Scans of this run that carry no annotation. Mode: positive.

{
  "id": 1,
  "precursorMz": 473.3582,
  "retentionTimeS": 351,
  "peaks": [[81.0383,24],[95.0549,77],[105.0403,25],[107.0558,86],[109.0725,90],[119.0580,49],[121.0746,85],[123.0900,52],[133.0746,64],[135.0907,59],[145.0772,24],[147.0933,57],[149.0713,24],[149.1072,50],[159.0937,44],[161.0748,24],[161.1089,59],[163.0902,58],[163.1258,42],[167.0850,39],[173.1114,24],[175.1258,49],[177.1060,31],[177.1425,26],[179.0849,29],[181.1008,61],[189.1431,26],[195.1185,28],[209.1336,40],[223.1529,49],[235.1527,57],[236.1553,27],[237.1676,100],[249.1688,71],[263.1855,34],[473.3589,34]]
}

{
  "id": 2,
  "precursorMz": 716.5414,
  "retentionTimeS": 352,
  "peaks": [[71.0524,3],[81.0375,3],[95.0560,8],[105.0399,3],[107.0551,3],[109.0721,5],[113.1048,4],[121.0750,3],[123.0894,4],[133.0747,4],[145.0775,3],[147.0931,5],[149.1093,3],[163.1273,3],[171.1508,3],[175.1275,5],[184.0536,4],[239.2206,9],[263.2228,7],[264.2260,3],[282.2638,3],[306.2665,4],[313.2605,3],[337.2607,6],[575.5020,100],[576.5061,48],[577.5163,42],[578.5260,14],[599.5016,16],[621.4879,11],[622.4879,4],[657.4468,5],[659.4570,3],[713.4988,36],[714.4980,23],[716.5444,4]]
}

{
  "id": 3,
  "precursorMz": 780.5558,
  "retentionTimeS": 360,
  "peaks": [[86.0649,8],[95.0554,1],[109.0727,1],[123.0903,1],[146.9575,75],[147.9612,2],[164.9699,3],[184.0526,41],[185.0564,2],[207.0342,2],[239.2211,2],[263.2227,2],[441.2318,2],[465.2335,4],[466.2365,1],[478.3256,1],[502.3252,1],[524.3085,1],[575.5024,30],[576.5059,13],[577.5088,2],[597.4850,72],[598.4886,31],[599.4919,7],[600.4966,1],[721.4807,64],[722.4841,30],[723.4872,7],[724.4888,1],[780.5557,100]]
}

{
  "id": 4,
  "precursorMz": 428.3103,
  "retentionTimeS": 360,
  "peaks": [[81.0377,4],[83.0548,2],[93.0393,3],[95.0557,3],[103.0249,5],[105.0398,2],[107.0563,2],[109.0730,3],[119.0578,3],[120.0533,100],[121.0565,11],[123.0898,1],[131.0228,3],[133.0751,4],[135.0903,2],[136.0949,1],[145.0753,2],[149.0356,4],[149.1082,2],[157.0796,2],[159.0934,2],[161.1082,3],[166.0638,45],[167.0672,6],[173.0760,1],[175.0903,2],[175.1244,2],[187.1259,1],[189.0733,1],[285.1714,2],[301.1269,1],[409.3005,2],[411.3153,2],[425.3038,2],[426.3220,2],[428.3055,1]]
}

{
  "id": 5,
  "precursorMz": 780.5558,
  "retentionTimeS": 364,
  "peaks": [[86.0647,3],[124.9734,1],[146.9574,25],[164.9693,1],[184.0525,100],[185.0558,5],[207.0342,4],[465.2332,1],[575.5033,9],[576.5063,4],[597.4849,19],[598.4895,7],[599.4959,3],[721.4812,16],[722.4841,6],[723.4870,2],[780.5554,22]]
}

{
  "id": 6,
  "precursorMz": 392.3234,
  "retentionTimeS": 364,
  "peaks": [[118.0366,1],[120.0536,2],[131.0468,1],[133.0767,1],[135.0918,1],[144.0562,1],[145.0758,1],[146.0731,2],[147.0892,1],[149.1080,1],[155.0617,1],[157.0742,1],[158.0745,2],[159.0938,1],[161.1087,1],[172.0903,21],[173.0955,3],[174.1063,6],[186.1072,1],[195.0967,1],[223.1330,1],[235.1311,1],[237.1465,1],[238.1488,1],[249.1486,2],[250.1536,2],[251.1643,1],[252.1597,3],[266.1765,2],[267.1823,3],[268.1894,2],[364.2893,1],[375.2956,2],[376.2964,1],[377.3008,1],[392.3231,100]]
}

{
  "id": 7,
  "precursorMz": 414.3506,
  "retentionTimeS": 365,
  "peaks": [[69.0357,9],[71.0523,3],[81.0371,3],[83.0534,30],[85.0686,5],[93.0394,5],[95.0555,8],[97.0710,41],[98.0749,4],[102.0250,32],[104.0414,100],[105.0453,6],[107.0568,4],[109.0729,5],[111.0886,26],[112.0920,3],[121.0741,6],[125.1053,8],[135.0927,6],[149.1089,4],[153.1416,3],[163.1262,7],[177.1418,4],[191.1604,4],[209.1716,5],[212.1820,6],[237.2035,3],[240.1802,3],[242.1947,4],[251.1658,2],[275.2587,13],[293.2708,26],[294.2748,7],[336.3168,4],[396.3398,15],[397.3440,2]]
}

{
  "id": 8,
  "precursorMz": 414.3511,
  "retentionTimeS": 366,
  "peaks": [[69.0356,15],[81.0392,6],[83.0532,44],[85.0674,8],[93.0399,11],[95.0536,9],[97.0708,34],[98.9538,7],[102.0251,42],[104.0416,100],[107.0567,17],[109.0729,10],[111.0881,38],[119.0563,11],[121.0740,15],[123.0887,17],[125.1059,9],[135.0905,14],[149.1089,12],[154.9836,9],[157.0781,13],[163.1250,9],[175.0894,11],[187.0933,11],[191.0856,7],[197.1100,7],[199.1266,12],[209.1146,6],[212.1815,7],[227.1704,7],[240.1816,7],[275.2596,17],[287.1857,16],[293.2753,13],[336.3167,6],[396.3424,11]]
}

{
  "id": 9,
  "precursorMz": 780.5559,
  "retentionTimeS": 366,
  "peaks": [[86.0649,3],[124.9732,2],[146.9574,27],[164.9700,1],[184.0525,100],[185.0562,5],[207.0336,2],[465.2328,1],[575.5024,9],[576.5058,4],[597.4839,24],[598.4885,10],[599.4933,3],[721.4807,19],[722.4820,8],[723.4871,2],[780.5548,28]]
}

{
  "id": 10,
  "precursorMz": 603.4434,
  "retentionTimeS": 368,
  "peaks": [[95.0581,1],[105.0403,2],[109.0331,1],[109.0729,2],[116.0412,1],[121.0002,1],[121.0740,1],[123.0889,2],[131.0631,1],[133.0765,1],[145.0747,1],[149.0731,1],[157.0783,1],[159.0927,1],[163.0870,1],[173.1130,1],[175.1227,1],[201.1435,1],[202.0822,1],[203.1240,1],[211.1387,1],[237.2063,1],[265.2409,1],[325.1990,3],[326.2067,1],[503.3435,1],[545.3613,1],[545.4009,1],[547.3767,3],[548.3846,1],[582.4543,1],[587.4492,1],[599.5155,1],[600.4501,4],[601.4512,2],[603.4442,100]]
}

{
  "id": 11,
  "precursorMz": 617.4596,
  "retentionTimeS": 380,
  "peaks": [[393.9662,1],[413.9730,1],[415.9641,1],[455.9762,1],[475.9893,1],[477.9839,2],[540.0040,5],[558.0127,2],[615.4330,1],[615.5776,1],[617.4591,100]]
}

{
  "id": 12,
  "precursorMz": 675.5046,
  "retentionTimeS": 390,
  "peaks": [[95.0550,1],[121.0737,1],[147.0925,1],[263.2222,1],[295.2140,1],[349.2243,1],[353.2195,1],[575.5002,3],[576.5033,1],[577.5137,1],[613.4261,1],[615.4355,1],[617.4422,1],[671.9472,2],[672.4529,2],[673.5194,10],[675.5030,100]]
}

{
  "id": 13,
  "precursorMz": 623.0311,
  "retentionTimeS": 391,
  "peaks": [[290.9146,4],[329.9460,4],[331.9433,10],[351.9486,7],[353.9473,5],[373.9579,5],[393.9626,18],[413.9702,14],[415.9648,12],[455.9825,15],[457.9745,4],[475.9869,19],[477.9840,30],[540.0032,84],[541.0074,9],[558.0147,26],[559.0144,5],[621.4444,6],[623.0295,100]]
}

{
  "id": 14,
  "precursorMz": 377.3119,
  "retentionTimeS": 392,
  "peaks": [[93.0397,10],[95.0553,5],[107.0574,12],[121.0758,8],[123.0895,3],[129.0434,3],[135.0913,4],[142.0552,3],[145.0755,3],[149.1089,9],[155.0606,4],[157.0780,100],[158.0803,13],[159.0942,66],[160.0947,8],[161.1107,5],[163.1240,3],[171.0943,15],[173.1079,4],[185.1110,7],[195.0981,5],[196.1046,4],[197.1122,11],[209.1136,4],[237.1472,3],[249.1445,5],[250.1528,6],[251.1685,5],[253.1802,5],[291.1405,3],[375.2943,9],[377.3116,52]]
}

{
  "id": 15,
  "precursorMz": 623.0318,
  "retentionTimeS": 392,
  "peaks": [[289.9276,6],[331.9421,9],[351.9554,7],[393.9633,15],[395.9576,5],[413.9697,13],[415.9669,11],[455.9833,17],[457.9778,6],[475.9884,17],[477.9819,27],[478.9846,7],[540.0023,82],[541.0057,11],[558.0178,26],[621.4177,5],[621.4567,5],[623.0317,100]]
}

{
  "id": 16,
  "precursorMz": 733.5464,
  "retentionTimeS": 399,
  "peaks": [[86.0641,1],[95.0567,1],[109.0730,1],[149.1090,1],[157.0753,1],[184.0522,33],[185.0578,1],[236.1359,1],[239.2196,1],[245.2161,1],[255.1965,1],[301.2050,1],[456.3644,1],[474.3732,8],[475.3854,1],[480.3590,1],[498.3736,3],[499.3845,1],[500.3923,1],[551.5018,1],[552.4990,1],[573.4908,5],[574.4833,2],[575.5030,4],[576.5009,1],[577.5169,1],[589.5162,1],[595.4636,1],[597.4825,1],[617.4514,1],[645.5051,2],[646.5105,1],[671.4952,1],[730.5071,2],[731.5475,4],[733.5479,100]]
}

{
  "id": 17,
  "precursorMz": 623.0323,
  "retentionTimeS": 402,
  "peaks": [[289.9300,6],[290.9125,5],[331.9399,7],[351.9492,7],[353.9478,5],[393.9633,16],[411.9731,5],[413.9698,10],[415.9660,10],[455.9865,15],[457.9742,4],[475.9897,15],[477.9853,32],[540.0043,88],[541.0037,9],[558.0153,21],[620.4117,33],[620.9114,20],[621.4166,13],[621.4701,33],[623.0322,100]]
}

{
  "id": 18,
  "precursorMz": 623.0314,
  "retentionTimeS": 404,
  "peaks": [[289.9295,5],[292.9118,5],[311.9346,5],[331.9448,10],[351.9467,8],[373.9548,4],[393.9644,18],[395.9622,7],[413.9708,12],[415.9637,9],[455.9836,17],[457.9815,4],[475.9843,17],[477.9856,31],[540.0038,92],[541.0065,9],[558.0113,24],[621.4684,40],[623.0326,100]]
}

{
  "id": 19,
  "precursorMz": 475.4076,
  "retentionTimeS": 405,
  "peaks": [[135.0949,1],[145.0745,1],[153.0671,1],[163.0884,1],[171.0987,1],[173.0756,1],[249.0555,2],[250.0542,1],[305.1175,4],[361.1844,5],[362.1907,1],[363.1674,1],[413.2592,2],[417.2515,2],[461.2026,1],[473.3451,4],[473.3925,32],[475.4068,100]]
}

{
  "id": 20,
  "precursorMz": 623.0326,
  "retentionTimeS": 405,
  "peaks": [[269.9219,5],[289.9338,6],[331.9452,10],[351.9507,6],[352.9357,4],[353.9449,4],[393.9630,20],[413.9713,12],[415.9654,8],[455.9817,12],[457.9779,4],[475.9912,14],[477.9840,29],[540.0042,78],[541.0033,8],[558.0152,28],[559.0259,4],[621.4587,8],[623.0306,100]]
}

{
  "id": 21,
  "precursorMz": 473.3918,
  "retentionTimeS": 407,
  "peaks": [[95.0549,1],[121.0730,1],[137.1070,1],[249.0513,11],[250.0500,1],[305.1172,34],[306.1232,9],[313.2092,1],[361.1835,75],[361.2714,1],[362.1876,20],[363.1869,3],[413.2610,1],[417.2498,14],[418.2517,3],[471.3327,2],[473.3924,100]]
}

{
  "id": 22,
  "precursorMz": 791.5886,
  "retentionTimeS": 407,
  "peaks": [[86.0653,1],[109.0717,1],[120.9390,2],[146.9567,4],[163.9852,4],[167.9561,2],[184.0527,22],[185.0569,6],[186.0568,5],[187.0592,2],[191.9825,6],[337.2635,2],[439.2239,2],[504.2395,1],[575.5037,3],[576.5037,2],[597.4876,2],[599.4980,2],[601.5170,2],[602.5076,1],[603.5346,21],[604.5382,12],[605.5414,3],[623.4975,2],[629.5485,1],[651.5292,2],[652.5327,2],[721.4843,2],[747.4899,1],[749.5045,1],[780.5542,3],[781.5561,2],[788.5218,21],[788.6053,2],[789.5317,9],[791.5880,100]]
}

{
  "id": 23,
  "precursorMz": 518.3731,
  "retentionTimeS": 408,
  "peaks": [[86.0667,1],[104.0762,1],[121.0725,1],[184.0536,7],[199.0649,1],[249.0519,6],[305.1178,26],[306.1219,4],[361.1831,100],[362.1858,24],[363.1894,5],[417.2494,44],[418.2534,9],[473.3120,16],[474.3172,7],[475.3186,1],[515.3677,3],[518.3739,1]]
}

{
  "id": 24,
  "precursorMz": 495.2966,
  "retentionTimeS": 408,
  "peaks": [[83.0526,5],[95.0566,5],[97.0694,4],[121.0742,6],[131.0474,4],[139.0901,4],[173.0012,4],[175.1245,4],[221.0965,4],[223.0784,4],[240.2512,4],[263.2201,5],[337.2661,13],[338.2596,4],[493.1861,4],[495.2981,100]]
}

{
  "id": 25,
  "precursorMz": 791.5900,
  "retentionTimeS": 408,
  "peaks": [[95.0554,3],[97.0718,3],[119.0585,2],[120.9389,2],[146.9561,8],[163.9875,7],[167.9581,3],[184.0527,47],[185.0568,11],[186.0580,14],[191.9828,10],[221.0498,2],[263.2192,3],[267.2534,3],[337.2632,3],[439.2201,4],[443.2430,2],[504.2447,4],[575.5015,5],[597.4764,2],[599.5016,7],[600.5098,3],[603.5364,48],[604.5374,24],[605.5412,6],[623.5015,4],[651.5357,6],[721.4846,2],[747.5017,3],[749.5159,2],[780.5502,3],[781.5543,2],[784.5906,2],[788.5215,34],[789.5260,25],[791.5895,100]]
}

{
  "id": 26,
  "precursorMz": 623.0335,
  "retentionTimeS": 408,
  "peaks": [[269.9244,6],[289.9287,5],[290.9141,4],[291.9261,4],[331.9436,9],[351.9517,7],[393.9636,19],[413.9711,16],[415.9648,13],[416.9500,4],[455.9831,19],[475.9895,20],[477.9854,30],[478.9820,5],[540.0052,92],[541.0078,11],[558.0160,30],[602.0232,5],[621.4033,5],[621.4594,7],[623.0311,100]]
}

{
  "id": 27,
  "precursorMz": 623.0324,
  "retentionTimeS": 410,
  "peaks": [[289.9286,4],[290.9151,5],[291.9281,4],[331.9424,7],[351.9511,8],[391.9659,5],[393.9622,14],[413.9708,9],[414.9620,4],[415.9644,7],[455.9796,13],[457.9792,6],[475.9893,15],[477.9846,27],[478.9850,6],[540.0033,83],[541.0066,8],[558.0160,21],[621.4351,6],[623.0327,100]]
}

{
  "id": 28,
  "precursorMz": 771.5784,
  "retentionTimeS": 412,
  "peaks": [[95.0548,4],[97.0704,4],[109.0733,3],[120.9400,5],[123.0907,4],[133.0738,3],[146.9583,3],[149.1093,2],[163.9858,15],[184.0533,24],[194.9830,21],[245.2102,2],[263.2226,6],[293.2698,6],[306.2673,4],[337.2638,6],[367.3119,3],[575.5019,13],[576.5052,3],[589.5179,5],[597.4861,6],[599.5007,7],[600.5099,5],[603.5338,6],[604.5359,7],[605.5379,7],[613.4841,4],[626.5223,5],[627.5225,11],[628.5278,4],[629.5510,100],[630.5551,37],[631.5552,9],[725.4991,6],[768.5545,20],[769.5566,11]]
}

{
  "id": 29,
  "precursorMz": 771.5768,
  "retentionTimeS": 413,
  "peaks": [[95.0545,5],[109.0724,5],[120.9382,10],[133.0758,2],[154.9860,2],[163.9855,16],[170.0353,3],[175.1267,2],[184.0529,27],[194.9829,14],[245.2108,3],[263.2219,8],[293.2704,4],[306.2657,5],[337.2629,5],[575.5034,11],[576.5047,4],[589.5146,2],[597.4903,4],[599.4991,6],[600.5071,3],[603.5323,9],[604.5413,4],[605.5397,7],[613.4854,4],[626.5160,4],[627.5210,13],[628.5306,2],[629.5507,100],[630.5544,37],[631.5565,9],[724.5043,2],[725.5043,7],[767.5596,3],[768.5460,16],[769.5322,8]]
}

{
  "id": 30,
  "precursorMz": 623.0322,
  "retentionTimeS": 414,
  "peaks": [[289.9308,4],[331.9458,5],[353.9468,6],[373.9523,4],[393.9643,19],[413.9682,7],[415.9664,13],[455.9839,16],[457.9762,5],[475.9908,13],[477.9830,30],[478.9810,5],[540.0026,78],[541.0084,11],[558.0162,23],[559.0154,4],[620.4468,4],[623.0326,100]]
}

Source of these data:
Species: Bolbitius titubans
Mass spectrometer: impact HD
Sample: setting: wild collected, mushroom festival, rural; extract: methanol; material: mushroom fruiting body tissue
Study: Mount Pisgah Mushrooms 2019 Samples
Repository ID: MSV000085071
